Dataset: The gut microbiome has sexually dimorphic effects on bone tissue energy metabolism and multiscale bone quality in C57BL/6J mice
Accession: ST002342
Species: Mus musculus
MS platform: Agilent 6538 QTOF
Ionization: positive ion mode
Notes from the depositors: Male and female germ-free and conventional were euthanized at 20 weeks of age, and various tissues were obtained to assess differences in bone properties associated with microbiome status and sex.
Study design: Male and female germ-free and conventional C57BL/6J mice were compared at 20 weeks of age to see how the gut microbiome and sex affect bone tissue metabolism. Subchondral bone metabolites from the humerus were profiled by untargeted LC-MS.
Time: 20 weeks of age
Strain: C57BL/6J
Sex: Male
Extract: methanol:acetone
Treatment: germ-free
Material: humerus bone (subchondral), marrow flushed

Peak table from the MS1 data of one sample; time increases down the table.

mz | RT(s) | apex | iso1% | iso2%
150.933 | 1166 | 2.2e3 | - | -
114.985 | 1166 | 1.3e3 | - | -
104.051 | 1166 | 1.2e3 | - | -
204.884 | 1166 | 1.1e3 | - | -
266.954 | 1168 | 1.6e3 | - | -
166.936 | 1171 | 3.7e3 | - | -
178.024 | 1171 | 2.0e3 | - | -
135.001 | 1171 | 1.7e3 | - | -
145.925 | 1172 | 1.3e3 | - | -
143.995 | 1172 | 1.3e3 | - | -
116.958 | 1172 | 1.2e3 | - | -
136.996 | 1173 | 6.5e3 | - | -
1243.958 | 1173 | 2.7e3 | - | -
215.119 | 1173 | 1.7e3 | - | -
110.970 | 1173 | 1.6e3 | - | -
133.004 | 1173 | 1.4e3 | - | -
120.952 | 1175 | 1.6e3 | - | -
126.997 | 1175 | 1.6e3 | - | -
110.056 | 1175 | 1.4e3 | - | -
109.099 | 1175 | 1.3e3 | - | -
215.083 | 1177 | 1.4e3 | - | -
156.957 | 1177 | 1.3e3 | - | -
123.054 | 1179 | 3.9e3 | - | -
132.899 | 1179 | 3.2e3 | - | -
231.905 | 1179 | 1.9e3 | - | -
285.271 | 1180 | 2.3e3 | - | -
161.977 | 1180 | 1.9e3 | - | -
123.027 | 1180 | 1.4e3 | - | -
146.077 | 1180 | 1.3e3 | - | -
111.940 | 1181 | 1.9e3 | - | -
248.893 | 1181 | 1.1e3 | - | -
136.057 | 1183 | 3.8e3 | - | -
208.906 | 1183 | 1.8e3 | - | -
120.949 | 1183 | 1.6e3 | - | -
111.943 | 1186 | 2.6e3 | - | -
134.891 | 1187 | 3.1e3 | - | -
130.155 | 1187 | 1.4e3 | - | -
125.087 | 1188 | 2.5e3 | - | -
126.124 | 1188 | 1.6e3 | - | -
305.154 | 1190 | 1.7e3 | - | -
294.896 | 1190 | 1.6e3 | - | -
112.987 | 1190 | 1.4e3 | - | -
193.928 | 1191 | 2.5e3 | - | -
132.936 | 1191 | 1.7e3 | - | -
1221.977 | 1194 | 2.4e3 | - | -
277.210 | 1194 | 1.3e3 | - | -
110.056 | 1194 | 1.3e3 | - | -
117.931 | 1195 | 3.4e3 | - | -
218.915 | 1195 | 8.9e2 | - | -
149.901 | 1196 | 1.4e3 | - | -
143.995 | 1196 | 1.3e3 | - | -
301.140 | 1198 | 1.5e3 | - | -
195.909 | 1199 | 3.2e3 | - | -
138.961 | 1199 | 2.0e3 | - | -
226.901 | 1199 | 1.8e3 | - | -
172.856 | 1199 | 1.4e3 | - | -
118.907 | 1201 | 3.4e3 | - | -
134.887 | 1201 | 2.7e3 | - | -
158.972 | 1201 | 2.6e3 | - | -
215.124 | 1201 | 1.7e3 | - | -
240.953 | 1201 | 1.6e3 | - | -
133.008 | 1201 | 1.1e3 | - | -
111.965 | 1202 | 2.1e3 | - | -
121.968 | 1202 | 1.5e3 | - | -
167.913 | 1203 | 1.2e3 | - | -
266.954 | 1203 | 1.2e3 | - | -
111.943 | 1205 | 2.0e3 | - | -
126.997 | 1205 | 1.9e3 | - | -
156.957 | 1205 | 1.2e3 | - | -
193.923 | 1206 | 2.4e3 | - | -
381.291 | 1206 | 1.7e3 | - | -
425.210 | 1206 | 1.5e3 | - | -
204.884 | 1207 | 1.8e3 | - | -
149.905 | 1207 | 1.7e3 | - | -
111.011 | 1207 | 1.3e3 | - | -
133.908 | 1209 | 1.5e3 | - | -
193.972 | 1209 | 1.5e3 | - | -
231.905 | 1210 | 1.3e3 | - | -
100.074 | 1210 | 1.3e3 | - | -
285.276 | 1211 | 2.4e3 | - | -
138.097 | 1211 | 2.3e3 | - | -
301.134 | 1211 | 2.0e3 | - | -
245.095 | 1211 | 1.6e3 | - | -
267.113 | 1213 | 1.1e3 | - | -
110.970 | 1214 | 2.2e3 | - | -
270.912 | 1214 | 1.3e3 | - | -
149.021 | 1214 | 1.1e3 | - | -
116.928 | 1216 | 4.3e3 | - | -
139.002 | 1216 | 2.4e3 | - | -
295.188 | 1216 | 1.6e3 | - | -
161.977 | 1216 | 1.5e3 | - | -
130.922 | 1217 | 3.5e3 | - | -
110.974 | 1217 | 1.9e3 | - | -
111.940 | 1217 | 1.8e3 | - | -
135.001 | 1218 | 1.7e3 | - | -
425.210 | 1218 | 1.3e3 | - | -
140.981 | 1218 | 1.1e3 | - | -
240.958 | 1220 | 2.0e3 | - | -
120.952 | 1220 | 1.6e3 | - | -
133.008 | 1220 | 1.6e3 | - | -
148.906 | 1220 | 1.4e3 | - | -
130.155 | 1220 | 1.1e3 | - | -
152.901 | 1221 | 2.8e3 | - | -
112.987 | 1221 | 1.4e3 | - | -
114.951 | 1222 | 3.6e3 | - | -
126.961 | 1222 | 2.2e3 | - | -
105.940 | 1222 | 1.9e3 | - | -
277.210 | 1222 | 1.4e3 | - | -
269.129 | 1222 | 9.2e2 | - | -
149.042 | 1224 | 2.2e3 | - | -
146.077 | 1224 | 1.8e3 | - | -
110.056 | 1225 | 1.6e3 | - | -
172.856 | 1225 | 1.2e3 | - | -
243.936 | 1225 | 9.9e2 | - | -
176.926 | 1226 | 5.0e3 | - | -
126.062 | 1226 | 1.3e3 | - | -
158.976 | 1228 | 3.1e3 | - | -
226.901 | 1228 | 1.5e3 | - | -
297.164 | 1228 | 1.2e3 | - | -
217.097 | 1229 | 4.5e3 | - | -
111.965 | 1229 | 1.6e3 | - | -
100.074 | 1229 | 1.2e3 | - | -
114.914 | 1229 | 1.0e3 | - | -
102.053 | 1230 | 3.4e3 | - | -
110.974 | 1230 | 1.6e3 | - | -
156.957 | 1230 | 1.3e3 | - | -
1521.954 | 1232 | 1.4e3 | - | -
108.957 | 1233 | 4.2e3 | - | -
102.951 | 1233 | 3.2e3 | - | -
134.891 | 1235 | 2.7e3 | - | -
121.968 | 1235 | 1.7e3 | - | -
147.087 | 1236 | 1.8e3 | - | -
132.099 | 1236 | 1.4e3 | - | -
145.925 | 1236 | 1.4e3 | - | -
191.952 | 1236 | 1.3e3 | - | -
113.935 | 1236 | 1.1e3 | - | -
118.907 | 1237 | 2.8e3 | - | -
110.067 | 1237 | 1.5e3 | - | -
102.127 | 1237 | 1.3e3 | - | -
158.959 | 1239 | 1.5e3 | - | -
204.884 | 1239 | 1.4e3 | - | -
240.953 | 1239 | 1.3e3 | - | -
138.097 | 1240 | 2.0e3 | - | -
1543.936 | 1240 | 1.5e3 | - | -
220.927 | 1240 | 1.5e3 | - | -
277.210 | 1240 | 1.1e3 | - | -
126.961 | 1241 | 2.1e3 | - | -
150.929 | 1241 | 1.7e3 | - | -
215.119 | 1241 | 1.5e3 | - | -
231.905 | 1241 | 1.5e3 | - | -
270.912 | 1241 | 1.5e3 | - | -
215.083 | 1241 | 1.1e3 | - | -
112.046 | 1241 | 8.7e2 | - | -
134.940 | 1243 | 2.7e3 | - | -
193.928 | 1243 | 2.1e3 | - | -
126.997 | 1243 | 1.3e3 | - | -
294.896 | 1244 | 1.4e3 | - | -
126.062 | 1244 | 1.1e3 | - | -
214.915 | 1247 | 3.9e3 | - | -
120.078 | 1247 | 1.2e3 | - | -
130.962 | 1247 | 1.1e3 | - | -
126.124 | 1248 | 1.8e3 | - | -
143.995 | 1248 | 1.5e3 | - | -
128.069 | 1248 | 1.4e3 | - | -
135.001 | 1248 | 1.2e3 | - | -
108.957 | 1251 | 3.2e3 | - | -
413.261 | 1251 | 3.2e3 | - | -
130.155 | 1251 | 1.2e3 | - | -
138.961 | 1252 | 2.0e3 | - | -
220.932 | 1252 | 1.6e3 | - | -
110.056 | 1252 | 1.5e3 | - | -
176.982 | 1252 | 1.4e3 | - | -
111.943 | 1254 | 2.1e3 | - | -
149.905 | 1254 | 1.7e3 | - | -
126.062 | 1254 | 1.4e3 | - | -
114.955 | 1255 | 3.5e3 | - | -
107.006 | 1255 | 2.2e3 | - | -
161.977 | 1255 | 1.9e3 | - | -
193.972 | 1255 | 1.6e3 | - | -
193.991 | 1256 | 1.9e3 | - | -
305.154 | 1256 | 1.3e3 | - | -
201.883 | 1258 | 1.9e3 | - | -
178.024 | 1258 | 1.6e3 | - | -
102.937 | 1259 | 3.5e3 | - | -
217.103 | 1260 | 5.0e3 | - | -
148.906 | 1260 | 1.8e3 | - | -
111.965 | 1260 | 1.5e3 | - | -
141.953 | 1262 | 6.1e3 | - | -
158.972 | 1262 | 2.3e3 | - | -
126.965 | 1262 | 2.1e3 | - | -
193.928 | 1262 | 2.0e3 | - | -
126.124 | 1262 | 1.9e3 | - | -
297.164 | 1262 | 1.5e3 | - | -
120.078 | 1262 | 1.4e3 | - | -
100.988 | 1262 | 9.9e2 | - | -
111.940 | 1263 | 2.2e3 | - | -
134.988 | 1263 | 1.7e3 | - | -
150.912 | 1263 | 1.7e3 | - | -
136.996 | 1265 | 4.7e3 | - | -
130.982 | 1265 | 2.8e3 | - | -
